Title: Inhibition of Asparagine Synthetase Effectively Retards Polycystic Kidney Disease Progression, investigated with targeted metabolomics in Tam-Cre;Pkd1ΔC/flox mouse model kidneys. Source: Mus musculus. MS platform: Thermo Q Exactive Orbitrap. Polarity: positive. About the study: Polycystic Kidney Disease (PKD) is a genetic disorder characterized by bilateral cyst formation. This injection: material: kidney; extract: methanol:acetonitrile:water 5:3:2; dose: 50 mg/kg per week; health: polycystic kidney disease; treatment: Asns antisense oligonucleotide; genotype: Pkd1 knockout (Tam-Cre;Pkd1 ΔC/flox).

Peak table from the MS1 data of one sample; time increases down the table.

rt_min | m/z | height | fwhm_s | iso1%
3.41 | 174.077 | 4.7e4 | 4 | -
3.41 | 110.071 | 9.5e5 | 2 | -
3.41 | 139.123 | 7.0e4 | 3 | -
3.42 | 542.121 | 1.1e5 | 8 | -
3.42 | 202.078 | 8.2e5 | 15 | -
3.43 | 559.092 | 4.7e4 | 8 | -
3.44 | 256.264 | 7.9e4 | 3 | -
3.44 | 543.118 | 6.5e4 | 8 | -
3.44 | 111.522 | 5.3e4 | 1 | -
3.45 | 144.982 | 6.7e5 | 37 | 5
3.45 | 564.197 | 9.3e4 | 8 | -
3.46 | 540.159 | 1.1e5 | 8 | -
3.47 | 541.121 | 2.9e5 | 8 | -
3.47 | 519.139 | 1.7e5 | 7 | 35
3.47 | 557.095 | 1.2e5 | 8 | 46
3.48 | 284.295 | 6.2e4 | 2 | -
3.48 | 742.538 | 5.2e4 | 3 | -
3.48 | 107.061 | 3.3e5 | 10 | -
3.48 | 98.080 | 5.3e4 | 24 | -
3.49 | 154.134 | 1.1e5 | 23 | -
3.49 | 180.124 | 9.8e4 | 16 | -
3.49 | 310.310 | 9.7e4 | 3 | 30
3.50 | 128.118 | 1.3e6 | 2 | -
3.50 | 126.103 | 1.0e6 | 5 | -
3.50 | 111.092 | 9.4e5 | 3 | -
3.50 | 112.087 | 8.2e5 | 3 | -
3.50 | 153.113 | 6.6e5 | 19 | -
3.50 | 99.092 | 5.1e5 | 2 | -
3.50 | 138.103 | 3.4e5 | 5 | 7
3.50 | 140.118 | 2.3e5 | 4 | -
3.50 | 125.107 | 2.2e5 | 4 | -
3.50 | 164.118 | 9.5e4 | 4 | -
3.50 | 229.120 | 5.8e4 | 3 | -
3.50 | 173.082 | 5.4e4 | 4 | -
3.50 | 169.108 | 4.8e4 | 13 | -
3.51 | 163.098 | 1.0e6 | 6 | -
3.51 | 179.093 | 6.5e5 | 10 | -
3.51 | 101.035 | 5.0e5 | 19 | -
3.51 | 202.109 | 3.0e5 | 3 | -
3.52 | 709.516 | 5.0e4 | 11 | -
